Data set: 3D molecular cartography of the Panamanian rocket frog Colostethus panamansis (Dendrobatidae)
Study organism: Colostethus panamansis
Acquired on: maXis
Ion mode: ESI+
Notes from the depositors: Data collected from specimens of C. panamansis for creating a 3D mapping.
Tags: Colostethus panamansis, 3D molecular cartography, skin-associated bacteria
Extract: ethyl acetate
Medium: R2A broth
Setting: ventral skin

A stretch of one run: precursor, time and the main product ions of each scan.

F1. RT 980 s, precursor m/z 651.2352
337.106; 100
622.026; 13
338.109; 10
339.104; 6
590.718; 4
502.009; 3
365.129; 3
391.921; 3
528.935; 3
539.997; 3
490.826; 3
149.063; 3
337.183; 3
354.099; 3
614.760; 3
348.981; 3
606.950; 3
444.809; 2

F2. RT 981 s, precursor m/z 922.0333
622.023; 100
337.106; 47
301.142; 31
789.982; 28
649.722; 23
644.032; 22
816.596; 22
772.704; 21
886.873; 21
622.077; 20
793.701; 20
272.115; 19
652.935; 19
805.259; 18
511.594; 17
839.599; 17
365.136; 16

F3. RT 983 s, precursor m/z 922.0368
622.034; 100
498.348; 39
760.537; 34
709.727; 34
756.715; 30
847.699; 30
223.102; 30
487.053; 27
349.936; 26
677.988; 25
715.708; 24
402.985; 23

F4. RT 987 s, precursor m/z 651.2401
337.104; 100
338.109; 33
622.032; 32
228.867; 7
339.108; 6
175.036; 6
518.665; 5
325.081; 5
492.005; 5
505.899; 5
551.651; 5
211.023; 5
612.782; 5
577.892; 5
238.997; 4
402.847; 4
293.982; 4
599.657; 4

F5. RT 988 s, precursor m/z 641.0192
602.023; 100
603.034; 24
257.075; 24
318.782; 21
435.707; 21
619.975; 19
527.894; 16
448.820; 16
582.706; 16
171.220; 15
297.987; 15
517.996; 15
310.996; 15
569.607; 14

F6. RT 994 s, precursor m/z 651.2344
337.104; 100
338.109; 19
622.030; 18
339.106; 7
619.941; 5
499.000; 5
296.984; 4
309.986; 4
602.083; 4
623.037; 4
449.903; 4
550.000; 4
287.944; 4
478.898; 4
571.771; 3

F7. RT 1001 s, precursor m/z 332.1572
149.059; 100
105.034; 24
150.063; 12
149.093; 3
106.041; 3

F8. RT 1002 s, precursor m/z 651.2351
337.105; 100
338.108; 24
622.012; 14
339.109; 9
540.002; 5
312.009; 4
499.882; 4
538.009; 4
128.066; 4

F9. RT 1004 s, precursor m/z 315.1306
149.059; 100
105.033; 64
150.063; 14
240.866; 4
209.033; 3
210.863; 3
106.034; 3
267.228; 3
107.040; 3
271.858; 3
215.021; 3
248.983; 3
268.903; 3

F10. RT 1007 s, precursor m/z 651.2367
337.104; 100
338.106; 36
622.031; 15
558.011; 9
344.942; 7
149.053; 5
623.028; 4
257.981; 4
408.661; 4
508.791; 4
528.799; 4
456.033; 4
217.046; 4
607.778; 4

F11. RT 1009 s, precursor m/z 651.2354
337.103; 100
338.108; 36
622.038; 10
602.036; 9
339.110; 6
232.916; 6
368.926; 6
540.016; 6
621.806; 6
512.753; 6
416.056; 6
337.185; 6
603.007; 6
473.127; 5
464.958; 5
580.918; 5
550.749; 5
498.718; 4

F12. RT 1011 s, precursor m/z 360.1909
105.033; 100
163.075; 95
149.054; 11
279.975; 8
164.075; 8
163.038; 7
277.890; 6
273.935; 5
277.935; 5
269.978; 5
313.179; 5
248.990; 5
106.037; 5
297.993; 5
245.969; 5
104.867; 5
151.065; 5

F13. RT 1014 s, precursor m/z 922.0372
301.146; 100
600.932; 71
799.668; 69
718.781; 68
677.547; 60
319.904; 56
644.007; 54
337.101; 53
622.023; 53
679.557; 51
657.964; 45

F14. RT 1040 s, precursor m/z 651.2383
337.104; 100
338.105; 25
622.031; 17
469.729; 6
415.023; 6
618.679; 5
418.048; 5
568.809; 5
639.945; 5
506.748; 5
542.013; 5
365.131; 5

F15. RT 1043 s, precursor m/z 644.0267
149.056; 100
602.025; 79
551.804; 62
518.005; 61
638.992; 50
400.101; 49
394.998; 44
405.899; 44
546.687; 40

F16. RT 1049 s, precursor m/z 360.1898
105.033; 100
163.075; 95
164.079; 16
149.063; 11
105.069; 9
106.034; 9
297.993; 6
253.848; 5
259.032; 5
281.348; 5
284.964; 5
224.021; 5
346.896; 5

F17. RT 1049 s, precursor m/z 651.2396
337.103; 100
338.109; 31
622.037; 19
623.029; 8
423.813; 7
338.063; 7
209.130; 6
510.895; 6
603.019; 5

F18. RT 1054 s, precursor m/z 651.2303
337.103; 100
338.106; 15
622.029; 14
339.112; 6
384.992; 5
615.749; 4
416.888; 4
231.877; 3
379.801; 3
462.760; 3

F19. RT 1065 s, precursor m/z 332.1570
149.059; 100
105.034; 23
150.063; 20

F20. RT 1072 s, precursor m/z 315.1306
149.059; 100
105.034; 28
150.062; 19
106.036; 9
135.124; 4
151.053; 4
175.046; 4
198.854; 3
137.083; 3
242.942; 3
289.114; 3
200.118; 3
149.113; 3
208.880; 2
271.126; 2
212.230; 2

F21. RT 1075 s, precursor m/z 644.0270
149.060; 100
145.011; 55
247.932; 49
164.913; 46
610.407; 42
400.034; 39
511.690; 37
421.839; 36
270.010; 35
590.782; 35

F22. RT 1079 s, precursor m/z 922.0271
622.025; 100
644.007; 66
402.001; 35
696.003; 34
886.684; 30
607.142; 25
782.992; 25
680.696; 24
705.908; 24
783.920; 24
800.720; 23
282.990; 23
760.509; 23

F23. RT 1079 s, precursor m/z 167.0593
151.024; 100
133.016; 37
115.002; 17
152.026; 16
167.057; 11
153.018; 11
157.002; 10
135.010; 6
149.046; 5
105.994; 4
134.011; 3
122.991; 3
107.066; 3
120.083; 3
103.054; 3

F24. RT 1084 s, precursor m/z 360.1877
105.033; 100
163.076; 79
164.076; 17
149.062; 10
121.061; 7
300.111; 7
162.949; 6
216.919; 6
203.066; 5
301.930; 5
234.969; 5
228.095; 4
258.857; 4
135.041; 4

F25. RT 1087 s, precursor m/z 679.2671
365.135; 100
337.106; 66
366.142; 22
338.109; 8
622.036; 7
539.993; 6
118.972; 5
457.218; 5
337.194; 4
347.130; 4
364.372; 4
567.836; 4
455.808; 4
163.856; 4
327.113; 4
337.151; 4
415.818; 4
365.026; 3

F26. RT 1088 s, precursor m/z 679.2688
365.137; 100
337.102; 36
338.107; 12
366.138; 6
268.090; 4
364.994; 3
558.021; 3
574.772; 3
217.078; 3
469.896; 3
479.059; 3
367.139; 3
391.974; 3
417.071; 3
381.895; 3
440.831; 3
549.928; 3
138.907; 2

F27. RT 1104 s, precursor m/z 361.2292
163.076; 100
105.034; 56
149.061; 17
164.077; 10
190.139; 9
230.838; 8
106.035; 7
115.076; 7
160.908; 7
215.097; 6
303.041; 6
312.919; 6
149.036; 6
165.983; 5
253.065; 5
231.165; 5

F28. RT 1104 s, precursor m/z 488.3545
444.349; 100
445.360; 17
426.337; 14
446.357; 13
282.989; 8
475.273; 8
298.120; 8
175.010; 7
327.216; 7
134.124; 7
213.105; 6
283.072; 6
221.135; 6
428.355; 6
263.069; 5
364.969; 5
193.084; 5
210.147; 5

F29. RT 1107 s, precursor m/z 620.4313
540.006; 100
477.989; 34
558.016; 34
475.994; 21
393.974; 19
455.986; 18
413.978; 13
415.971; 12
351.960; 11
331.952; 9
541.009; 8
289.941; 5
353.959; 5
333.949; 5
457.982; 5
559.023; 4
478.983; 4
395.967; 4

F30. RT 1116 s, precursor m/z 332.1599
149.059; 100
105.035; 24
150.063; 11
330.336; 8
119.051; 4
225.042; 3
129.104; 2
220.896; 2
155.077; 2

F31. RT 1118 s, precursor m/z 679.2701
365.135; 100
337.105; 37
366.142; 21
338.105; 19
622.027; 6
367.147; 5
625.374; 4
200.048; 4
675.278; 4
677.375; 3
273.040; 3
410.157; 3
549.175; 3
233.770; 3
403.142; 3
201.983; 3
337.007; 3
247.130; 3

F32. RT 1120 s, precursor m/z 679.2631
365.137; 100
337.103; 50
366.139; 27
338.109; 7
365.203; 5
268.168; 4
367.151; 4
141.953; 4
345.177; 4
184.076; 4
323.038; 4
144.932; 4
365.090; 4
103.029; 4
331.057; 3
365.292; 3
476.250; 3
324.314; 3

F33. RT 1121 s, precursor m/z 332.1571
149.060; 100
105.033; 23
150.065; 12
171.126; 3
240.264; 3
109.065; 3
95.084; 3
169.100; 3
106.032; 3
124.026; 2
272.111; 2
167.119; 2
167.069; 2
101.050; 2

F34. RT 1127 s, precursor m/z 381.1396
291.171; 100
221.077; 63
238.160; 57
263.159; 54
336.325; 54
378.201; 53
273.153; 52
320.151; 51
234.108; 50
172.035; 50
223.130; 48
344.087; 46
217.113; 45
364.161; 45
158.057; 44
352.216; 41
97.061; 40
365.131; 39

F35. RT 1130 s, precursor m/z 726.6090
262.254; 100
263.255; 38
280.264; 25
708.578; 20
546.516; 19
337.102; 13
365.139; 13
547.530; 13
250.254; 10
496.338; 10
531.529; 10
589.150; 10
225.159; 9
136.082; 8
137.055; 8
369.225; 8
149.071; 8
336.860; 8

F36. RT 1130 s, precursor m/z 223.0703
209.011; 100
190.999; 79
207.033; 39
107.088; 20
115.056; 18
208.038; 17
210.096; 17
212.991; 16
180.100; 15
192.035; 14
146.091; 13
137.082; 12
150.956; 12
192.996; 12

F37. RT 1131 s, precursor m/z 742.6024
262.256; 100
263.258; 23
123.039; 17
544.515; 14
233.230; 13
300.288; 13
532.509; 11
481.098; 10
250.252; 10
205.061; 9
281.275; 8
245.230; 8
223.094; 8
546.534; 8
387.021; 8
423.143; 7
267.015; 7
233.080; 7

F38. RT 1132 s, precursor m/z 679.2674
365.134; 100
337.104; 30
366.140; 25
338.109; 12
243.098; 6
483.265; 5
113.053; 5
395.243; 5
555.068; 5
195.007; 5
157.019; 4
311.302; 4
149.058; 4
581.224; 4
139.039; 4
453.323; 4
357.144; 4
552.001; 4

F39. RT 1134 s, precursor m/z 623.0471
540.006; 100
477.989; 36
558.015; 35
393.972; 21
475.994; 20
455.988; 20
415.974; 12
413.979; 11
331.955; 10
289.942; 8
541.009; 7
351.958; 7
290.926; 6
291.937; 5
287.947; 5
269.934; 5
457.985; 5
559.019; 4

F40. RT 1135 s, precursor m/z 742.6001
262.252; 100
544.503; 24
250.255; 24
280.258; 23
562.513; 22
337.100; 21
263.258; 21
545.502; 16
287.160; 15
563.525; 14
546.516; 10
532.514; 10
299.132; 9
695.310; 8
185.080; 8
300.298; 8
514.090; 8
264.260; 7

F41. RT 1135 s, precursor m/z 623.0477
540.006; 100
477.990; 35
558.018; 32
475.993; 23
455.988; 22
393.973; 20
413.980; 16
415.973; 15
331.954; 14
541.011; 14
351.960; 9
287.948; 6
333.946; 6
289.944; 6
457.986; 5
291.937; 5
309.954; 5
125.994; 5

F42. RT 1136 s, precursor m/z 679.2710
365.134; 100
337.104; 78
366.139; 26
210.120; 8
209.115; 6
124.082; 6
211.049; 6
338.106; 5
170.166; 5
634.485; 5
299.121; 5
335.224; 5
165.051; 4
178.124; 4
333.162; 4
429.191; 4
615.514; 4
137.065; 4

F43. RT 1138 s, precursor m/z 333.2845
149.060; 100
105.034; 31
150.067; 24
203.137; 6
109.102; 5
119.058; 5
219.099; 5
225.041; 4
139.114; 4
251.150; 4
133.064; 4
299.055; 4
315.040; 4
286.162; 3
139.088; 3
151.063; 3
256.048; 3
277.149; 3

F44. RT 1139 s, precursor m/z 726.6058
262.251; 100
263.258; 24
280.262; 22
546.522; 14
530.540; 9
708.575; 8
337.106; 8
284.296; 8
179.101; 7
250.251; 7
171.068; 6
100.077; 5
338.106; 5
397.220; 5
221.156; 5
528.524; 5
261.100; 4
377.202; 4

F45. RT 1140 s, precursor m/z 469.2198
107.016; 100
309.135; 81
241.144; 79
283.997; 71
253.104; 70
396.073; 69
262.017; 67
267.793; 65
270.084; 64
467.544; 62
212.015; 62
99.043; 59
346.192; 59
165.090; 57
450.807; 57
201.122; 56
216.981; 55
303.170; 55

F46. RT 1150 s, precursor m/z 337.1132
335.222; 100
219.133; 91
335.357; 68
131.085; 51
250.151; 50
247.008; 49
277.204; 46
255.209; 43
99.081; 41
296.206; 41
150.102; 40
215.782; 39
322.313; 39
137.862; 39
245.020; 37
269.071; 37
258.186; 36
161.097; 35

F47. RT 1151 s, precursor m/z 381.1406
336.228; 100
291.169; 89
279.172; 27
337.239; 24
180.102; 24
225.158; 24
234.114; 23
179.112; 19
156.112; 19
205.129; 17
209.137; 16
292.173; 16
161.029; 15
321.120; 15
379.316; 14
181.143; 14
165.123; 13
203.115; 13

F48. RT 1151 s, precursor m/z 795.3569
705.341; 100
262.255; 71
97.069; 69
337.097; 50
184.072; 41
121.067; 40
111.075; 39
749.334; 38
321.253; 34
750.339; 34
113.066; 33
356.227; 32
422.240; 32
439.213; 32
134.942; 32
276.857; 30
197.085; 30
402.218; 30

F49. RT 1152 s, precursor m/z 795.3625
705.340; 100
749.353; 100
270.899; 99
337.109; 83
262.254; 66
461.365; 59
265.135; 58
750.348; 58
792.589; 57
121.101; 56
374.151; 55
403.258; 55
249.186; 53
181.085; 53
353.215; 53
451.013; 52
223.089; 51
379.095; 51

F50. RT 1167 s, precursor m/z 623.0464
540.006; 100
558.017; 31
477.989; 30
393.969; 20
455.983; 19
475.993; 18
415.973; 14
331.951; 14
541.009; 9
413.974; 9
351.961; 8
289.941; 7
478.985; 7
311.950; 5
395.973; 5
559.021; 5
349.967; 4
333.947; 4

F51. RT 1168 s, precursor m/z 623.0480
540.007; 100
558.017; 33
477.990; 31
455.987; 24
475.991; 23
393.970; 23
415.973; 16
413.975; 15
331.957; 12
541.005; 12
351.961; 11
333.947; 8
289.942; 7
290.930; 7
329.957; 6
267.946; 6
373.969; 6
332.944; 6

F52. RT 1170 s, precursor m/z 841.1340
173.154; 100
233.172; 37
231.197; 33
291.212; 23
117.091; 20
185.133; 20
272.198; 19
347.275; 15
838.569; 13
159.137; 11
175.131; 11
115.114; 11
214.161; 11
680.618; 10
841.127; 10
481.380; 10
157.117; 10
839.572; 10

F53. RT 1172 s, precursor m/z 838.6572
173.153; 100
231.198; 44
117.089; 38
115.111; 37
233.177; 27
347.275; 24
174.155; 22
185.132; 22
289.239; 19
203.165; 16
249.205; 16
429.282; 13
371.237; 13
175.131; 12
680.606; 12
116.111; 12
214.158; 12
250.206; 12

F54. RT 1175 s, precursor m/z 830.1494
173.153; 100
175.137; 27
117.091; 24
231.198; 23
115.112; 19
634.587; 18
668.601; 16
650.580; 13
652.599; 13
177.140; 13
828.141; 13
185.134; 11
482.365; 11
463.362; 10
669.628; 10
827.503; 9
183.059; 9
826.578; 9

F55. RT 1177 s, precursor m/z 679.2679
365.135; 100
337.106; 50
366.137; 22
677.433; 6
496.266; 5
495.258; 4
551.329; 4
425.209; 4
275.273; 4
210.083; 4
169.090; 4
504.276; 4
552.322; 4
295.158; 3
333.200; 3
338.118; 3
415.265; 3
133.088; 3

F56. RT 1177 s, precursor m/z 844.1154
173.154; 100
231.196; 48
841.621; 41
117.092; 22
214.152; 18
115.112; 18
680.619; 17
215.158; 14
662.623; 13
301.729; 11
429.279; 11
487.320; 10
233.177; 10
185.129; 10
175.130; 10
840.596; 10
119.099; 9
157.107; 9

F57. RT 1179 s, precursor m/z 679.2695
365.137; 100
366.139; 33
337.106; 32
551.332; 12
677.444; 10
217.103; 9
607.382; 7
229.048; 7
367.144; 6
676.577; 6
339.101; 6
338.102; 5
213.110; 5
608.396; 5
123.065; 4
213.926; 4
177.068; 4
567.310; 4

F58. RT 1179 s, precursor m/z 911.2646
554.010; 100
909.592; 11
147.098; 9
103.073; 8
555.011; 8
411.355; 6
233.171; 6
894.204; 4
208.060; 4
328.160; 4
642.071; 4
227.136; 4
605.369; 4
589.334; 4
209.121; 4
556.016; 4
656.511; 4
752.951; 4

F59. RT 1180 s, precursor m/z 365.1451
363.278; 100
309.102; 65
323.199; 64
131.008; 62
305.235; 62
275.136; 60
321.049; 59
305.200; 58
101.059; 57
243.115; 55
306.210; 55
363.344; 53
150.120; 53
193.046; 50
265.096; 49
123.080; 47
138.074; 47
251.095; 46

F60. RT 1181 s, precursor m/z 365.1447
113.078; 100
306.147; 87
163.083; 84
134.088; 76
279.115; 75
307.179; 70
286.258; 69
231.099; 65
317.291; 65
336.356; 65
299.142; 63
277.235; 62
345.151; 54
275.162; 54
363.183; 54
279.096; 52
336.233; 51
322.147; 51
